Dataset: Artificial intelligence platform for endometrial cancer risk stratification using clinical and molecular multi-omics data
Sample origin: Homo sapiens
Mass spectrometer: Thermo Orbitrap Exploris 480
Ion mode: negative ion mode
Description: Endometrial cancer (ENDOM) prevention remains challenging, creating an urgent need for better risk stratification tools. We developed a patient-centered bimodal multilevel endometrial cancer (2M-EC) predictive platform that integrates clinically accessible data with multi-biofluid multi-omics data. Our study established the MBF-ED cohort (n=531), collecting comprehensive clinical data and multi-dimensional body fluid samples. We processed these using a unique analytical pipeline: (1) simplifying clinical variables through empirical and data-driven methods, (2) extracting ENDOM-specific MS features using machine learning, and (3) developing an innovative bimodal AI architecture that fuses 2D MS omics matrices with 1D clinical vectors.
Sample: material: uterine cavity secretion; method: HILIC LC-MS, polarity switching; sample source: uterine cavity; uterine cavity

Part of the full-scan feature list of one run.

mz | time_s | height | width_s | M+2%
871.572 | 157 | 1.2e6 | 11 | -
902.509 | 157 | 6.2e5 | 7 | -
87.839 | 157 | 6.0e5 | 5 | -
523.437 | 157 | 5.9e5 | 31 | -
363.254 | 157 | 4.5e5 | 6 | -
509.288 | 157 | 3.6e5 | 7 | -
507.352 | 157 | 2.1e6 | 7 | -
374.058 | 157 | 8.2e5 | 8 | -
831.570 | 157 | 8.2e5 | 7 | -
313.120 | 157 | 5.3e5 | 30 | -
900.496 | 157 | 5.0e5 | 11 | -
327.233 | 157 | 4.5e5 | 10 | -
393.301 | 157 | 4.1e5 | 24 | -
227.016 | 157 | 3.7e5 | 27 | -
111.020 | 158 | 3.1e6 | 3 | -
479.338 | 158 | 7.2e5 | 27 | -
797.588 | 158 | 6.9e5 | 9 | -
457.354 | 158 | 4.8e5 | 5 | -
407.280 | 158 | 4.5e5 | 7 | -
780.553 | 158 | 4.2e5 | 9 | -
353.269 | 158 | 3.6e5 | 7 | -
303.233 | 159 | 1.6e6 | 12 | -
898.490 | 159 | 6.9e5 | 9 | -
93.617 | 159 | 6.2e5 | 9 | -
93.505 | 159 | 5.6e5 | 7 | -
180.991 | 159 | 4.8e5 | 17 | -
343.044 | 159 | 3.9e5 | 25 | -
110.025 | 159 | 4.8e6 | 2 | -
752.559 | 159 | 2.4e6 | 10 | -
90.838 | 159 | 1.2e6 | 5 | -
93.393 | 159 | 1.1e6 | 9 | -
892.463 | 159 | 6.4e5 | 9 | -
93.841 | 159 | 5.7e5 | 9 | -
720.497 | 159 | 4.8e5 | 10 | -
267.124 | 159 | 4.1e5 | 7 | -
87.950 | 159 | 3.9e5 | 6 | -
116.035 | 159 | 3.9e5 | 7 | -
814.514 | 160 | 4.1e6 | 9 | -
802.552 | 160 | 3.3e6 | 7 | 50
847.564 | 160 | 3.2e6 | 11 | 18
90.727 | 160 | 2.5e6 | 8 | -
788.525 | 160 | 2.4e6 | 8 | -
796.583 | 160 | 1.9e6 | 10 | -
85.172 | 160 | 1.7e6 | 9 | -
724.522 | 160 | 9.2e5 | 11 | -
85.283 | 160 | 7.8e5 | 9 | -
838.514 | 160 | 7.5e5 | 9 | -
480.310 | 160 | 7.4e5 | 9 | -
786.508 | 160 | 6.1e5 | 11 | -
315.175 | 160 | 5.9e5 | 6 | -
231.028 | 160 | 5.1e5 | 29 | -
650.139 | 160 | 4.3e5 | 8 | -
88.287 | 160 | 4.3e5 | 8 | -
599.339 | 160 | 4.1e5 | 7 | -
339.254 | 160 | 3.7e5 | 32 | -
763.511 | 160 | 1.6e6 | 9 | -
874.490 | 160 | 1.5e6 | 12 | 62
890.464 | 160 | 8.2e5 | 7 | -
91.060 | 160 | 4.2e5 | 8 | -
90.949 | 161 | 6.2e5 | 10 | -
134.898 | 161 | 5.9e5 | 7 | -
878.506 | 161 | 4.8e5 | 9 | -
132.868 | 161 | 4.5e5 | 9 | -
153.031 | 162 | 1.3e6 | 11 | -
282.049 | 162 | 6.7e5 | 4 | -
231.114 | 162 | 5.8e5 | 13 | -
308.187 | 162 | 4.6e5 | 14 | -
752.522 | 162 | 3.9e5 | 6 | -
82.505 | 162 | 9.7e5 | 3 | -
726.544 | 162 | 6.7e5 | 8 | -
279.065 | 163 | 1.9e6 | 12 | -
90.951 | 163 | 9.5e5 | 7 | -
94.030 | 163 | 8.1e5 | 6 | -
243.083 | 163 | 7.7e5 | 11 | -
850.536 | 163 | 5.7e5 | 6 | -
70.259 | 163 | 4.4e5 | 6 | -
110.027 | 163 | 4.2e5 | 3 | -
762.508 | 164 | 3.4e6 | 9 | -
124.040 | 164 | 8.8e5 | 10 | -
85.396 | 164 | 6.0e5 | 8 | -
281.063 | 164 | 4.9e5 | 9 | -
91.175 | 164 | 4.2e5 | 3 | -
140.035 | 164 | 3.5e6 | 11 | -
738.509 | 164 | 2.4e6 | 10 | -
281.016 | 164 | 1.7e6 | 11 | -
244.059 | 164 | 1.5e6 | 9 | -
182.046 | 164 | 1.1e6 | 10 | -
88.171 | 164 | 9.5e5 | 4 | -
806.546 | 164 | 8.8e5 | 7 | -
164.035 | 164 | 5.0e5 | 11 | -
728.560 | 164 | 4.9e5 | 10 | -
91.062 | 164 | 4.4e5 | 7 | -
82.030 | 165 | 5.4e6 | 9 | -
152.035 | 165 | 3.9e6 | 10 | -
122.025 | 165 | 1.7e6 | 9 | -
155.058 | 165 | 1.3e6 | 15 | -
108.045 | 165 | 7.8e5 | 11 | -
88.284 | 165 | 4.5e5 | 5 | -
743.586 | 165 | 4.4e5 | 7 | -
740.523 | 166 | 4.4e6 | 8 | -
88.060 | 166 | 2.6e6 | 5 | -
82.617 | 166 | 9.4e5 | 7 | -
88.282 | 166 | 6.4e5 | 8 | -
81.022 | 166 | 5.5e5 | 7 | -
293.073 | 166 | 4.8e5 | 9 | -
756.553 | 166 | 4.7e5 | 5 | -
88.393 | 166 | 4.0e5 | 5 | -
123.020 | 166 | 3.8e5 | 8 | -
577.483 | 166 | 3.7e5 | 9 | -
790.511 | 166 | 3.6e6 | 6 | -
717.527 | 166 | 2.0e6 | 7 | -
82.505 | 166 | 1.9e6 | 6 | -
850.489 | 166 | 1.2e6 | 8 | 80
778.514 | 166 | 5.3e5 | 5 | -
728.523 | 167 | 4.7e5 | 7 | -
291.076 | 168 | 1.1e6 | 12 | -
639.433 | 168 | 8.1e5 | 5 | -
868.463 | 168 | 6.7e5 | 7 | -
280.236 | 168 | 5.4e5 | 9 | -
716.523 | 168 | 4.2e6 | 9 | -
89.024 | 168 | 4.2e6 | 22 | -
866.463 | 168 | 5.9e5 | 7 | -
766.511 | 169 | 2.9e6 | 4 | 49
764.496 | 169 | 1.5e6 | 5 | -
836.675 | 169 | 4.1e5 | 7 | -
714.508 | 170 | 2.3e6 | 8 | -
780.522 | 170 | 5.1e5 | 6 | -
356.983 | 170 | 4.4e5 | 3 | -
839.006 | 170 | 4.2e5 | 5 | -
688.492 | 170 | 4.1e5 | 5 | -
857.518 | 170 | 3.7e5 | 6 | -
690.507 | 171 | 6.3e5 | 5 | -
943.514 | 171 | 5.7e5 | 6 | -
599.339 | 172 | 1.6e6 | 5 | 78
782.534 | 172 | 4.6e5 | 6 | -
848.520 | 172 | 5.0e5 | 7 | -
685.528 | 173 | 1.0e6 | 17 | -
838.006 | 173 | 8.0e5 | 5 | -
115.004 | 173 | 6.6e5 | 13 | -
123.949 | 173 | 5.2e5 | 9 | -
806.509 | 173 | 4.3e5 | 3 | -
980.680 | 173 | 4.3e5 | 7 | -
283.051 | 174 | 2.7e6 | 7 | -
284.089 | 174 | 7.6e5 | 7 | -
836.009 | 174 | 7.6e5 | 5 | -
1050.019 | 174 | 6.2e5 | 5 | -
244.096 | 174 | 5.6e5 | 8 | -
498.991 | 174 | 4.8e5 | 9 | -
860.554 | 174 | 4.5e5 | 5 | -
509.288 | 174 | 4.2e5 | 4 | -
498.325 | 174 | 4.0e5 | 7 | -
772.514 | 174 | 3.8e5 | 3 | -
451.343 | 174 | 3.6e5 | 5 | -
551.379 | 174 | 1.7e6 | 7 | -
185.004 | 174 | 8.0e5 | 13 | -
623.438 | 174 | 7.5e5 | 5 | -
182.004 | 174 | 6.4e5 | 22 | -
354.985 | 174 | 5.8e5 | 5 | -
695.332 | 174 | 4.8e5 | 5 | -
329.234 | 175 | 3.1e6 | 11 | -
355.260 | 175 | 2.0e6 | 7 | -
75.517 | 175 | 1.5e6 | 3 | -
944.011 | 175 | 8.2e5 | 5 | -
72.009 | 175 | 8.2e5 | 4 | -
343.044 | 175 | 8.1e5 | 13 | -
289.050 | 175 | 6.0e5 | 9 | -
547.437 | 175 | 6.0e5 | 8 | -
242.176 | 175 | 5.7e5 | 16 | -
257.078 | 175 | 5.5e5 | 10 | -
160.025 | 175 | 5.1e5 | 4 | -
206.013 | 175 | 5.1e5 | 9 | -
445.297 | 175 | 4.8e5 | 4 | -
136.028 | 176 | 4.7e6 | 7 | -
288.778 | 176 | 4.3e6 | 68 | -
96.922 | 176 | 2.2e6 | 18 | -
683.458 | 176 | 1.9e6 | 4 | -
290.775 | 176 | 1.5e6 | 44 | -
592.466 | 176 | 1.3e6 | 14 | -
80.965 | 176 | 1.3e6 | 11 | -
565.447 | 176 | 1.1e6 | 13 | -
487.306 | 176 | 8.8e5 | 11 | -
476.278 | 176 | 8.3e5 | 9 | -
687.544 | 176 | 7.9e5 | 10 | -
311.168 | 176 | 7.2e5 | 7 | -
874.535 | 176 | 6.6e5 | 7 | -
173.036 | 176 | 6.2e5 | 5 | -
463.307 | 176 | 5.8e5 | 13 | -
379.286 | 176 | 5.2e5 | 3 | -
315.041 | 176 | 5.0e5 | 9 | -
211.001 | 176 | 4.9e5 | 16 | -
197.808 | 176 | 3.0e6 | 11 | -
195.811 | 176 | 2.3e6 | 5 | -
595.494 | 176 | 2.2e6 | 14 | -
236.105 | 176 | 1.4e6 | 17 | -
192.990 | 176 | 1.3e6 | 9 | -
536.404 | 176 | 9.8e5 | 21 | -
310.174 | 176 | 9.3e5 | 13 | -
228.161 | 176 | 8.6e5 | 15 | -
167.837 | 176 | 7.5e5 | 10 | -
231.008 | 176 | 7.5e5 | 13 | -
240.028 | 176 | 6.9e5 | 9 | -
145.014 | 176 | 6.8e5 | 16 | -
76.016 | 176 | 6.7e5 | 7 | -
169.834 | 176 | 6.6e5 | 13 | -
249.019 | 176 | 4.3e5 | 9 | -
79.957 | 177 | 4.5e6 | 13 | -
179.997 | 177 | 4.0e6 | 11 | -
94.981 | 177 | 3.4e6 | 11 | -
375.051 | 177 | 2.3e6 | 13 | -
293.176 | 177 | 1.5e6 | 15 | -
369.228 | 177 | 1.0e6 | 15 | -
351.254 | 177 | 9.9e5 | 14 | -
250.949 | 177 | 8.4e5 | 7 | -
449.364 | 177 | 8.2e5 | 12 | -
609.473 | 177 | 8.1e5 | 15 | -
575.467 | 177 | 7.4e5 | 13 | -
425.327 | 177 | 7.3e5 | 15 | -
84.009 | 177 | 7.1e5 | 6 | -
337.239 | 177 | 6.7e5 | 6 | -
323.223 | 177 | 5.1e5 | 11 | -
302.102 | 178 | 1.9e6 | 11 | -
479.278 | 178 | 1.9e6 | 9 | -
437.327 | 178 | 1.5e6 | 13 | -
457.353 | 178 | 1.2e6 | 13 | -
374.058 | 178 | 1.1e6 | 12 | -
369.276 | 178 | 1.1e6 | 9 | -
631.241 | 178 | 7.5e5 | 8 | -
74.025 | 178 | 6.9e5 | 7 | -
103.003 | 178 | 6.7e5 | 5 | -
449.328 | 178 | 6.4e5 | 15 | -
215.002 | 178 | 5.3e5 | 13 | -
238.072 | 178 | 3.8e6 | 11 | -
302.095 | 178 | 3.4e6 | 11 | -
140.986 | 178 | 1.1e6 | 13 | -
325.185 | 178 | 9.2e5 | 12 | -
638.394 | 178 | 7.4e5 | 7 | -
180.991 | 178 | 7.0e5 | 15 | -
152.884 | 178 | 5.8e5 | 12 | -
110.899 | 179 | 3.0e6 | 13 | -
477.262 | 179 | 1.3e6 | 5 | -
321.220 | 179 | 9.0e5 | 26 | -
735.521 | 179 | 8.9e5 | 15 | -
267.073 | 179 | 7.8e5 | 9 | -
313.120 | 179 | 7.3e5 | 21 | -
250.072 | 179 | 7.2e5 | 9 | -
363.254 | 179 | 6.6e5 | 13 | -
451.343 | 179 | 6.3e5 | 7 | -
534.388 | 179 | 6.0e5 | 7 | -
467.338 | 179 | 5.6e5 | 11 | -
304.040 | 180 | 3.3e6 | 10 | -
535.400 | 180 | 3.0e6 | 21 | -
313.239 | 180 | 1.6e6 | 21 | -
199.805 | 180 | 1.5e6 | 11 | -
800.545 | 180 | 1.2e6 | 6 | -
339.254 | 180 | 1.2e6 | 12 | -
405.265 | 180 | 1.0e6 | 9 | -
76.017 | 180 | 1.0e6 | 7 | -
497.289 | 180 | 7.3e5 | 11 | -
112.015 | 180 | 6.7e5 | 12 | -
265.148 | 180 | 6.6e5 | 13 | -
134.898 | 180 | 6.2e5 | 8 | -
371.038 | 180 | 5.6e5 | 15 | -
349.252 | 180 | 5.6e5 | 7 | -
194.013 | 180 | 5.3e5 | 3 | -
489.359 | 180 | 4.9e6 | 12 | -
112.052 | 180 | 3.8e6 | 11 | -
304.045 | 180 | 3.8e6 | 8 | -
538.420 | 180 | 3.8e6 | 17 | -
595.406 | 180 | 3.0e6 | 7 | -
75.517 | 180 | 2.8e6 | 8 | -
205.029 | 180 | 1.6e6 | 10 | -
326.110 | 180 | 1.6e6 | 9 | -
850.534 | 180 | 1.4e6 | 5 | 58
144.970 | 180 | 1.3e6 | 20 | -
511.400 | 180 | 1.2e6 | 12 | -
682.420 | 180 | 1.2e6 | 6 | -
667.462 | 180 | 1.1e6 | 5 | -
589.447 | 180 | 1.1e6 | 13 | -
269.129 | 180 | 1.1e6 | 13 | -
194.997 | 180 | 1.0e6 | 11 | -
308.187 | 180 | 9.8e5 | 8 | -
229.065 | 180 | 8.8e5 | 7 | -
349.238 | 180 | 8.4e5 | 5 | -
505.353 | 180 | 7.8e5 | 13 | -
132.868 | 180 | 7.8e5 | 15 | -
697.330 | 180 | 7.5e5 | 3 | -
1052.016 | 180 | 7.4e5 | 9 | -
810.530 | 180 | 7.2e5 | 7 | -
161.036 | 180 | 6.1e5 | 14 | -
239.076 | 180 | 5.7e5 | 7 | -
125.946 | 180 | 5.6e5 | 21 | -
78.959 | 180 | 5.2e5 | 8 | -
513.416 | 180 | 5.1e5 | 5 | -
108.902 | 181 | 4.0e6 | 13 | -
539.432 | 181 | 2.5e6 | 21 | -
214.145 | 181 | 2.4e6 | 11 | -
483.369 | 181 | 2.1e6 | 12 | -
557.288 | 181 | 1.6e6 | 5 | -
439.343 | 181 | 1.6e6 | 9 | -
119.035 | 181 | 1.6e6 | 25 | -
567.463 | 181 | 1.5e6 | 10 | -
304.034 | 181 | 1.4e6 | 5 | -
450.207 | 181 | 1.3e6 | 5 | -
507.369 | 181 | 1.3e6 | 7 | -
218.024 | 181 | 1.2e6 | 8 | -
357.109 | 181 | 1.0e6 | 10 | -
445.296 | 181 | 9.9e5 | 7 | -
533.288 | 181 | 9.8e5 | 6 | -
353.270 | 181 | 9.7e5 | 7 | -
441.359 | 181 | 9.0e5 | 5 | -
135.044 | 181 | 8.2e5 | 11 | -
354.237 | 181 | 7.2e5 | 5 | -
566.451 | 181 | 6.6e5 | 5 | -
494.393 | 181 | 5.5e5 | 7 | -
216.018 | 181 | 5.2e5 | 6 | -
507.273 | 182 | 3.9e6 | 5 | -
555.273 | 182 | 2.8e6 | 5 | -
142.973 | 182 | 2.7e6 | 17 | -
531.273 | 182 | 1.7e6 | 4 | -
211.109 | 182 | 1.5e6 | 7 | -
399.327 | 182 | 1.2e6 | 11 | -
510.292 | 182 | 1.1e6 | 5 | -
309.207 | 182 | 1.1e6 | 11 | -
837.508 | 182 | 1.0e6 | 8 | -
154.007 | 182 | 1.0e6 | 11 | -
319.264 | 182 | 8.9e5 | 11 | -
557.457 | 182 | 8.1e5 | 15 | -
150.887 | 182 | 7.9e5 | 5 | -
78.919 | 182 | 7.6e5 | 9 | -
80.917 | 182 | 7.4e5 | 12 | -
259.109 | 182 | 5.7e5 | 11 | -
240.018 | 182 | 4.9e5 | 5 | -
196.002 | 182 | 4.4e5 | 10 | -
159.056 | 182 | 3.8e5 | 6 | -
228.009 | 182 | 2.8e6 | 14 | -
461.327 | 182 | 1.7e6 | 13 | -
144.030 | 182 | 1.6e6 | 14 | -
533.385 | 182 | 1.4e6 | 15 | -
357.222 | 182 | 1.4e6 | 5 | -
435.312 | 182 | 1.2e6 | 14 | -
521.421 | 182 | 1.2e6 | 11 | -
153.002 | 182 | 1.0e6 | 10 | -
391.285 | 182 | 9.8e5 | 13 | -
563.431 | 182 | 8.1e5 | 5 | -
266.044 | 182 | 8.1e5 | 13 | -
315.254 | 182 | 7.9e5 | 5 | -
269.091 | 182 | 7.5e5 | 5 | -
453.322 | 182 | 6.5e5 | 21 | -
607.457 | 182 | 6.4e5 | 4 | -
100.004 | 182 | 6.2e5 | 11 | -
231.028 | 182 | 6.1e5 | 15 | -
166.013 | 182 | 6.1e5 | 7 | -
946.250 | 182 | 5.5e5 | 7 | -
246.089 | 182 | 5.4e5 | 5 | -
421.368 | 182 | 5.1e5 | 5 | -
523.437 | 182 | 4.9e5 | 5 | -
268.013 | 182 | 4.8e5 | 8 | -
449.254 | 182 | 4.4e5 | 5 | -
102.020 | 183 | 5.5e6 | 11 | -
465.359 | 183 | 3.4e6 | 13 | -
309.171 | 183 | 3.2e6 | 15 | -
509.385 | 183 | 2.2e6 | 9 | -
198.018 | 183 | 1.2e6 | 15 | -
177.023 | 183 | 1.0e6 | 11 | -
148.028 | 183 | 9.7e5 | 12 | -
199.001 | 183 | 9.6e5 | 13 | -
824.520 | 183 | 8.9e5 | 4 | -
375.120 | 183 | 8.7e5 | 9 | -
133.014 | 183 | 8.5e5 | 15 | -
980.016 | 183 | 8.4e5 | 5 | -
838.671 | 183 | 8.2e5 | 7 | -
498.991 | 183 | 8.2e5 | 11 | -
462.990 | 183 | 7.7e5 | 9 | -
440.346 | 183 | 7.2e5 | 13 | -
164.072 | 183 | 7.0e5 | 8 | -
944.012 | 183 | 6.7e5 | 8 | -
111.031 | 183 | 6.5e5 | 4 | -
337.122 | 183 | 6.3e5 | 5 | -
455.337 | 183 | 5.7e5 | 7 | -
270.798 | 183 | 5.0e5 | 5 | -
116.051 | 183 | 3.6e5 | 6 | -
509.289 | 184 | 4.9e6 | 5 | -
639.432 | 184 | 2.4e6 | 5 | -
72.943 | 184 | 1.8e6 | 17 | -
126.002 | 184 | 1.4e6 | 9 | -
221.155 | 184 | 1.3e6 | 14 | -
838.006 | 184 | 1.1e6 | 12 | -
726.446 | 184 | 1.1e6 | 3 | -
167.021 | 184 | 1.0e6 | 12 | -
312.226 | 184 | 9.5e5 | 6 | -
727.485 | 184 | 7.7e5 | 3 | -
301.984 | 184 | 7.3e5 | 5 | -
518.393 | 184 | 7.0e5 | 4 | -
377.270 | 184 | 6.8e5 | 15 | -
282.030 | 184 | 6.0e5 | 15 | -
337.239 | 184 | 5.8e5 | 6 | -
836.675 | 184 | 5.2e5 | 9 | -
115.015 | 184 | 4.7e5 | 7 | -
140.976 | 184 | 2.6e6 | 28 | -
195.976 | 184 | 1.8e6 | 24 | -
